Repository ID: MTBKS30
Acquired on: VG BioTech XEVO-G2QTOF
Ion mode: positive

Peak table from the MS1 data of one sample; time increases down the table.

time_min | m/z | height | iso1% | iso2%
4.34 | 592.308 | 5.7e2 | - | -
4.34 | 475.217 | 1.0e3 | - | -
4.34 | 609.290 | 6.6e2 | - | -
4.34 | 626.291 | 6.2e2 | - | -
4.34 | 585.233 | 4.8e2 | - | -
4.34 | 371.198 | 4.8e2 | - | -
4.34 | 485.253 | 5.5e2 | - | -
4.34 | 404.190 | 1.4e3 | 26 | -
4.35 | 640.278 | 6.4e2 | - | -
4.35 | 459.306 | 7.9e2 | - | -
4.35 | 604.361 | 6.1e2 | - | -
4.35 | 469.256 | 4.8e2 | - | -
4.36 | 585.343 | 5.7e2 | 24 | -
4.36 | 345.236 | 6.0e2 | - | -
4.36 | 192.146 | 1.1e3 | - | -
4.36 | 423.289 | 1.5e3 | 38 | -
4.36 | 405.133 | 6.2e2 | - | -
4.36 | 127.039 | 6.1e2 | - | -
4.36 | 934.272 | 5.1e2 | 36 | -
4.36 | 327.231 | 1.1e3 | - | -
4.36 | 339.107 | 8.2e2 | - | -
4.36 | 149.132 | 4.7e2 | - | -
4.37 | 987.480 | 1.4e3 | - | -
4.37 | 475.216 | 1.0e3 | - | -
4.37 | 314.138 | 8.3e2 | - | -
4.37 | 173.133 | 6.8e2 | - | -
4.37 | 409.165 | 6.3e2 | - | -
4.37 | 592.306 | 6.0e2 | - | -
4.37 | 621.364 | 1.4e3 | 48 | -
4.37 | 169.086 | 1.2e3 | - | -
4.37 | 595.174 | 5.1e2 | - | -
4.37 | 187.061 | 4.9e2 | - | -
4.37 | 567.224 | 4.8e2 | - | -
4.37 | 137.096 | 9.8e2 | 17 | -
4.37 | 459.312 | 7.6e2 | - | -
4.37 | 405.279 | 9.3e2 | - | -
4.37 | 442.302 | 7.0e2 | - | -
4.37 | 309.223 | 6.9e2 | - | -
4.37 | 627.300 | 6.1e2 | - | -
4.37 | 606.288 | 5.5e2 | - | -
4.37 | 205.072 | 5.2e2 | - | -
4.37 | 622.272 | 4.8e2 | - | -
4.38 | 933.269 | 9.8e2 | - | -
4.38 | 825.430 | 6.6e2 | - | -
4.38 | 409.154 | 5.0e2 | - | -
4.38 | 309.218 | 7.1e2 | - | -
4.38 | 469.259 | 5.5e2 | - | -
4.38 | 345.131 | 5.2e2 | - | -
4.38 | 609.283 | 4.7e2 | - | -
4.38 | 187.059 | 4.8e2 | - | -
4.38 | 585.239 | 9.7e2 | - | -
4.38 | 405.275 | 7.2e2 | - | -
4.38 | 988.483 | 6.9e2 | - | -
4.38 | 604.360 | 5.7e2 | - | -
4.38 | 405.128 | 8.2e2 | - | -
4.38 | 345.242 | 5.9e2 | - | -
4.38 | 624.275 | 8.3e2 | - | -
4.38 | 423.284 | 7.9e2 | - | -
4.38 | 287.052 | 6.0e2 | - | -
4.39 | 339.113 | 6.4e2 | - | -
4.39 | 173.131 | 5.7e2 | - | -
4.39 | 195.066 | 4.7e2 | - | -
4.39 | 213.185 | 1.1e3 | - | -
4.39 | 465.220 | 5.2e2 | - | -
4.39 | 455.278 | 5.0e2 | - | -
4.39 | 1037.492 | 5.0e2 | - | -
4.40 | 610.314 | 6.4e2 | - | -
4.40 | 267.174 | 9.4e2 | - | -
4.40 | 483.239 | 1.5e3 | - | -
4.40 | 285.188 | 8.0e2 | - | -
4.40 | 621.353 | 5.2e2 | - | -
4.40 | 239.179 | 1.5e3 | 19 | -
4.40 | 287.056 | 5.4e2 | - | -
4.40 | 285.185 | 1.0e3 | - | -
4.40 | 199.060 | 7.8e2 | - | -
4.40 | 609.291 | 6.0e2 | - | -
4.41 | 1037.513 | 1.2e3 | 64 | -
4.41 | 475.209 | 6.4e2 | - | -
4.41 | 455.246 | 4.8e2 | - | -
4.41 | 465.228 | 5.6e2 | - | -
4.41 | 207.065 | 5.5e2 | - | -
4.41 | 585.238 | 4.8e2 | - | -
4.42 | 158.961 | 1.1e3 | - | -
4.42 | 251.129 | 8.0e2 | - | -
4.42 | 368.161 | 7.0e2 | - | -
4.42 | 423.284 | 4.9e2 | - | -
4.43 | 608.287 | 1.2e3 | - | -
4.43 | 375.238 | 6.1e2 | - | -
4.43 | 549.220 | 5.9e2 | - | -
4.43 | 753.325 | 7.4e2 | - | -
4.43 | 738.355 | 6.5e2 | - | -
4.43 | 377.165 | 5.2e2 | - | -
4.43 | 843.434 | 4.8e2 | - | -
4.44 | 409.162 | 1.2e3 | - | -
4.44 | 624.290 | 1.1e3 | - | -
4.44 | 251.127 | 8.7e2 | - | -
4.44 | 739.351 | 4.9e2 | - | -
4.44 | 604.275 | 4.9e2 | - | -
4.44 | 151.112 | 6.3e2 | - | -
4.44 | 173.134 | 4.7e2 | - | -
